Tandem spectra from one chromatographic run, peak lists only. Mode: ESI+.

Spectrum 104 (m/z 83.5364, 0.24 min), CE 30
-----
79.4321 | 955
79.3576 | 875
72.9551 | 867
57.8489 | 999
51.5371 | 813
-----

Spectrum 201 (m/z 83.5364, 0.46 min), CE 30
-----
63.5671 | 901
61.7428 | 927
59.7885 | 971
55.5037 | 999
-----

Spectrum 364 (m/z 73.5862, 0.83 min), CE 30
-----
72.0808 | 999
71.5294 | 23
71.0291 | 253
70.0651 | 92
68.0494 | 31
62.5246 | 27
62.0240 | 154
58.0654 | 298
56.0498 | 139
55.0545 | 409
51.5593 | 29
51.0577 | 585
-----

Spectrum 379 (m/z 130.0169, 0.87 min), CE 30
-----
130.0168 | 32
128.0193 | 69
120.0323 | 62
113.1154 | 72
110.0086 | 59
102.0220 | 47
100.0245 | 32
88.9530 | 148
86.9931 | 28
85.0846 | 65
84.9602 | 20
84.0812 | 999
84.0450 | 22
82.0143 | 38
67.0544 | 23
56.0498 | 32
-----

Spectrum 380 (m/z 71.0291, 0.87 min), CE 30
-----
71.0291 | 999
68.0117 | 14
67.9983 | 21
67.5100 | 19
62.5244 | 53
62.0240 | 665
59.5213 | 28
59.0065 | 16
58.9981 | 37
58.9610 | 18
58.5049 | 22
56.9651 | 114
53.0189 | 29
50.5162 | 36
-----

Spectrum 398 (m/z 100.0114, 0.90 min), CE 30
-----
97.0096 | 55
93.0026 | 35
89.0021 | 218
88.0047 | 626
82.0143 | 999
79.9968 | 149
78.9994 | 330
74.9378 | 37
58.9981 | 71
58.9428 | 61
58.9330 | 53
57.9349 | 85
57.9316 | 32
56.9651 | 49
-----

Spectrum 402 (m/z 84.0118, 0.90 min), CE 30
-----
84.0118 | 256
81.0336 | 44
72.0278 | 999
68.0204 | 42
63.0228 | 814
60.9580 | 25
54.0177 | 39
51.9856 | 23
-----

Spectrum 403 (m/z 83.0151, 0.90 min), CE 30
-----
83.0149 | 38
80.0348 | 31
72.0278 | 108
71.0291 | 999
67.0217 | 38
63.0228 | 89
62.0240 | 796
53.0188 | 44
-----

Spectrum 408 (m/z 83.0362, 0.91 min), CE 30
-----
80.0348 | 42
72.0278 | 108
71.0291 | 999
67.0217 | 43
63.0228 | 98
62.0240 | 848
53.0188 | 40
-----

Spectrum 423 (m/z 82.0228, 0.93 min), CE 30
-----
80.0346 | 47
71.0291 | 999
67.0217 | 53
62.0240 | 765
56.9650 | 243
53.0188 | 24
-----

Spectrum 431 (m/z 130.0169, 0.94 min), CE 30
-----
110.0085 | 32
88.9530 | 56
84.0812 | 999
84.0449 | 41
-----

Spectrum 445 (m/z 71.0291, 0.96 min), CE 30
-----
71.0291 | 999
67.9983 | 33
67.5099 | 16
67.0217 | 13
62.5244 | 44
62.0240 | 640
59.5214 | 25
59.0065 | 22
58.9980 | 28
58.9610 | 18
58.5049 | 29
56.9651 | 131
53.0189 | 22
50.5162 | 33
-----

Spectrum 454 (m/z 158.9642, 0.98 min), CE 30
-----
90.9770 | 999
-----

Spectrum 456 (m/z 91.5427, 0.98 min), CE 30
-----
89.0023 | 287
82.0144 | 999
71.0292 | 275
-----

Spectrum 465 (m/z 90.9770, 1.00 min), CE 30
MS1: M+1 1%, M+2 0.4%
-----
75.9146 | 469
67.6832 | 512
66.5029 | 424
56.9650 | 999
-----

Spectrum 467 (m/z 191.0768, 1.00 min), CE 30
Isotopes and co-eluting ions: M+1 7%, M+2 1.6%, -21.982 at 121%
-----
191.0767 | 999
122.9245 | 165
106.9504 | 5
84.0813 | 7
-----

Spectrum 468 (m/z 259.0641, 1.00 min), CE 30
-----
191.0768 | 502
190.9120 | 41
122.9245 | 999
-----

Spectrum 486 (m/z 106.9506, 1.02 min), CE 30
-----
84.5796 | 388
61.0480 | 999
58.6298 | 383
-----

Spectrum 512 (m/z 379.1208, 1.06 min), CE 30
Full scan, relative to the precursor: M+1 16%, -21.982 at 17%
-----
379.1211 | 999
361.1317 | 7
343.1238 | 7
217.0666 | 7
189.0867 | 5
130.0865 | 5
84.0812 | 19
74.0599 | 6
-----

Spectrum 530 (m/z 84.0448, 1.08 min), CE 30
-----
84.0448 | 999
56.0498 | 522
54.5910 | 13
-----

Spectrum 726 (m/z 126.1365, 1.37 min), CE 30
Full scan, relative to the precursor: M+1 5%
-----
126.1366 | 424
102.9707 | 51
102.9479 | 52
84.9601 | 999
84.0449 | 430
-----

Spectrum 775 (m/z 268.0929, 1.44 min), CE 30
-----
250.0823 | 32
208.0715 | 22
197.0558 | 126
179.0451 | 50
136.0619 | 999
-----

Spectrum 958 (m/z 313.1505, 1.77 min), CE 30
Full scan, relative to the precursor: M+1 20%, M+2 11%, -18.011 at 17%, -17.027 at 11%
-----
295.1398 | 999
277.1300 | 72
253.1251 | 80
235.1189 | 44
208.1080 | 38
190.0977 | 272
158.0813 | 39
140.0818 | 93
138.0664 | 69
130.0865 | 119
126.0913 | 47
116.0706 | 93
114.0549 | 53
86.0966 | 32
84.0812 | 244
72.0806 | 30
70.0652 | 140
60.0446 | 39
-----

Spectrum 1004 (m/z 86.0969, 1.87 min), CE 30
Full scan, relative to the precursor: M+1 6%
-----
86.0969 | 999
69.0699 | 97
53.9744 | 23
-----

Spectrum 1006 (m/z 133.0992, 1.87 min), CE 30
-----
87.1001 | 999
86.0969 | 233
-----

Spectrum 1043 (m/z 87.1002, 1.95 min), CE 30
-----
87.1001 | 376
69.0699 | 999
60.9681 | 83
-----

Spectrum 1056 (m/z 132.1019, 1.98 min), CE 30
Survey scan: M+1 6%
-----
132.1020 | 28
86.0969 | 999
-----

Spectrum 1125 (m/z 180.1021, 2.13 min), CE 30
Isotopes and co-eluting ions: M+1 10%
-----
180.1020 | 999
162.0914 | 14
-----

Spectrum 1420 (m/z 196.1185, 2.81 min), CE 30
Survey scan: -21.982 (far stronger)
-----
196.1184 | 999
179.0831 | 153
178.0863 | 288
178.0502 | 221
172.9780 | 436
149.9622 | 282
140.0346 | 321
131.9514 | 555
126.9722 | 519
113.9404 | 212
110.9775 | 212
92.9667 | 277
84.0815 | 398
56.0497 | 176
-----

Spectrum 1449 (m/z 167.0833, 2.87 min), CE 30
-----
132.0526 | 41
121.0843 | 999
120.0809 | 135
-----

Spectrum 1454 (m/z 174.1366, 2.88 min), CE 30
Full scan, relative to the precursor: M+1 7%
-----
174.1367 | 110
137.0868 | 25
128.1310 | 999
127.1247 | 163
-----

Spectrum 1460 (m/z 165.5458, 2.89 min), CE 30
-----
131.0492 | 38
120.0808 | 999
-----

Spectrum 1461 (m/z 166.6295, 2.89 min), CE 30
-----
131.0493 | 40
121.0842 | 118
120.0807 | 999
103.0541 | 27
-----

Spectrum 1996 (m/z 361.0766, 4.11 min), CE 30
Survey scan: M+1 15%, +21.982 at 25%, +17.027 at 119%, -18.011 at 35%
-----
343.1610 | 26
286.1406 | 46
258.1457 | 22
230.0772 | 85
202.0824 | 35
189.1235 | 82
184.0719 | 23
151.0391 | 999
127.0503 | 28
88.0396 | 21
87.0556 | 24
86.0969 | 472
84.0814 | 40
70.0650 | 38
-----

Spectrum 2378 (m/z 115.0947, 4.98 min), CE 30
-----
115.0948 | 999
97.0845 | 66
80.0581 | 74
70.0736 | 45
69.0701 | 89
57.0708 | 30
-----

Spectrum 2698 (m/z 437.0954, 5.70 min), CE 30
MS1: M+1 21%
-----
230.0425 | 999
-----

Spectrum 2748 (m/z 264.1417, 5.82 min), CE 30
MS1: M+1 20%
-----
264.1417 | 999
249.1183 | 11
246.1314 | 9
190.1060 | 5
175.0859 | 11
126.0367 | 5
86.0965 | 10
84.0811 | 12
70.0652 | 6
70.0285 | 8
66.0328 | 5
-----

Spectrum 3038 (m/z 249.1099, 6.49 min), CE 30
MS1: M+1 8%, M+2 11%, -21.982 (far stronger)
-----
249.1096 | 999
210.1654 | 26
154.1861 | 12
130.0652 | 13
111.0434 | 30
86.0965 | 33
84.0808 | 15
70.0650 | 33
52.0686 | 12
-----

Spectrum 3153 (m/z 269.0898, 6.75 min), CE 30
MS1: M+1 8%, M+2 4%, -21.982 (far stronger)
-----
269.1557 | 5
269.1251 | 14
269.0900 | 999
-----

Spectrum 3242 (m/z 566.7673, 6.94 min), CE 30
-----
548.1481 | 533
530.1383 | 765
513.1300 | 280
512.1275 | 999
500.1271 | 556
482.1165 | 389
470.1160 | 532
458.1151 | 282
428.1063 | 788
410.0956 | 622
392.0848 | 506
380.0847 | 852
379.0813 | 286
350.0738 | 539
338.0739 | 446
326.0741 | 487
296.0634 | 393
295.0601 | 282
-----

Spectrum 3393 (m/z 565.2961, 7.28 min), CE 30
-----
547.1451 | 416
529.1343 | 718
511.1239 | 954
499.1235 | 445
481.1130 | 399
433.0917 | 202
427.1025 | 999
409.0919 | 653
391.0811 | 625
379.0813 | 561
363.0864 | 244
361.0698 | 279
349.0706 | 568
337.0705 | 336
325.0706 | 441
321.0758 | 188
307.0602 | 228
295.0602 | 401
-----

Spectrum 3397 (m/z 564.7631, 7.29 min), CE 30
-----
547.1452 | 451
529.1345 | 748
511.1239 | 971
499.1237 | 453
481.1132 | 359
433.0923 | 190
427.1027 | 999
409.0920 | 620
403.0809 | 175
391.0811 | 589
379.0813 | 538
363.0864 | 220
361.0700 | 247
349.0706 | 523
337.0705 | 292
325.0707 | 384
307.0602 | 186
295.0603 | 363
-----

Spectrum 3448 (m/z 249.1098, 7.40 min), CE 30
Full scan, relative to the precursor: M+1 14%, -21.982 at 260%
-----
249.1098 | 999
231.0991 | 37
208.2297 | 30
129.1272 | 10
120.0806 | 10
84.0813 | 13
-----

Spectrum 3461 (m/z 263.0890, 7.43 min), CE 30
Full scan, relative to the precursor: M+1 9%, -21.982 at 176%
-----
263.0891 | 999
209.7619 | 10
177.0542 | 11
132.1025 | 6
120.0809 | 9
116.0708 | 7
104.0525 | 9
86.0966 | 10
84.0810 | 8
70.0651 | 7
-----

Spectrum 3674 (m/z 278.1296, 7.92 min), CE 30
-----
278.1316 | 170
232.0936 | 999
210.0872 | 170
148.0661 | 346
147.0590 | 201
107.9668 | 277
-----

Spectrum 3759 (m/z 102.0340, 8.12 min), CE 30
-----
97.0078 | 985
79.0178 | 321
78.9972 | 723
74.0599 | 637
60.9864 | 312
60.0810 | 424
60.0447 | 999
56.9649 | 685
-----

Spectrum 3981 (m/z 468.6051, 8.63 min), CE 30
-----
451.2272 | 57
322.2126 | 291
305.1849 | 62
304.2020 | 59
293.2049 | 58
292.2019 | 566
275.1750 | 117
274.1916 | 89
234.1125 | 306
221.1290 | 56
205.1057 | 50
204.1021 | 663
203.1183 | 52
178.0580 | 55
177.0547 | 999
147.0441 | 422
145.0285 | 238
72.0808 | 258
-----

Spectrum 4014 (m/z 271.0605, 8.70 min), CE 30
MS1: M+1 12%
-----
271.0601 | 999
243.0635 | 15
235.1341 | 18
225.1237 | 19
215.0722 | 16
215.0309 | 15
212.8329 | 12
210.2207 | 32
191.0682 | 14
160.9655 | 13
86.0968 | 17
67.0183 | 12
-----

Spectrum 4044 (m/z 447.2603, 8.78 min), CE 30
-----
272.0633 | 46
271.0600 | 999
70.0652 | 24
-----

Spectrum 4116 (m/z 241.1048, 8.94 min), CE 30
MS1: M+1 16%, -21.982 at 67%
-----
241.1040 | 999
223.1327 | 112
205.0865 | 85
181.0855 | 175
177.1276 | 106
121.1010 | 93
116.9908 | 90
84.0814 | 89
81.0704 | 103
69.0696 | 93
-----

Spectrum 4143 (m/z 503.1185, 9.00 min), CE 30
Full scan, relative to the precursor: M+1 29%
-----
503.1219 | 23
255.0651 | 999
86.0968 | 27
-----

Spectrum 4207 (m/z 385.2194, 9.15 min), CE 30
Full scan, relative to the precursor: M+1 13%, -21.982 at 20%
-----
385.2197 | 999
368.0699 | 5
367.2127 | 7
351.0133 | 5
349.2018 | 6
296.2657 | 6
192.1016 | 5
143.1182 | 5
115.8932 | 5
86.0968 | 17
70.0651 | 12
-----

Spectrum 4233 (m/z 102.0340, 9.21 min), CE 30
-----
97.0078 | 999
85.0291 | 259
79.0179 | 571
78.9972 | 471
74.0960 | 287
74.0599 | 474
70.0125 | 333
60.9866 | 431
60.0808 | 628
60.0445 | 888
56.9649 | 682
-----

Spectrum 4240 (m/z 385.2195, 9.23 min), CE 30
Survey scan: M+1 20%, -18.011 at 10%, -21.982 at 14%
-----
385.2192 | 999
381.2999 | 7
229.1542 | 8
198.8396 | 6
151.0392 | 8
138.8793 | 7
129.1021 | 8
120.0801 | 7
86.0968 | 16
84.0810 | 11
72.0808 | 9
70.0649 | 22
-----

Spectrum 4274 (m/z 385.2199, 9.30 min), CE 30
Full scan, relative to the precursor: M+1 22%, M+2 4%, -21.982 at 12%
-----
385.2197 | 999
210.9267 | 5
86.0968 | 10
84.0810 | 5
70.0651 | 7
-----

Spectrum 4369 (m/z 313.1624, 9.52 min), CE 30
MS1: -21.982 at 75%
-----
313.1621 | 999
296.2628 | 47
182.0815 | 94
161.0950 | 53
154.0870 | 79
139.0340 | 49
126.0551 | 54
86.0967 | 65
70.0654 | 55
-----

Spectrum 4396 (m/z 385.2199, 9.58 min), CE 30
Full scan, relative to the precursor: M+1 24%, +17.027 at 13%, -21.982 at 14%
-----
385.2194 | 999
367.0827 | 14
337.0692 | 15
239.0604 | 11
237.1646 | 14
211.1443 | 12
151.0386 | 25
86.0965 | 16
72.9511 | 10
72.0809 | 20
70.0651 | 15
-----

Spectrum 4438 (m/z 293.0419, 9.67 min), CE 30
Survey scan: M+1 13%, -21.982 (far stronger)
-----
293.0424 | 999
96.0440 | 25
90.0288 | 24
86.0966 | 61
61.8891 | 25
51.0447 | 24
-----

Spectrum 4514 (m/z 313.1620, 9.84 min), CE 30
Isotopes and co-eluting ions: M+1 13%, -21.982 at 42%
-----
313.1619 | 999
213.1637 | 8
211.1537 | 17
120.0804 | 14
103.0149 | 9
86.0967 | 11
-----

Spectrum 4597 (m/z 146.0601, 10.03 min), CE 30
-----
146.0603 | 999
56.1849 | 83
-----

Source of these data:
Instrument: Thermo Q Exactive Orbitrap
Sample: run type: pooled QC; chromatography: Reversed phase; Thermo Hypersil GOLD aQ (100 x 2.1mm,1.9um); material: Feces
Data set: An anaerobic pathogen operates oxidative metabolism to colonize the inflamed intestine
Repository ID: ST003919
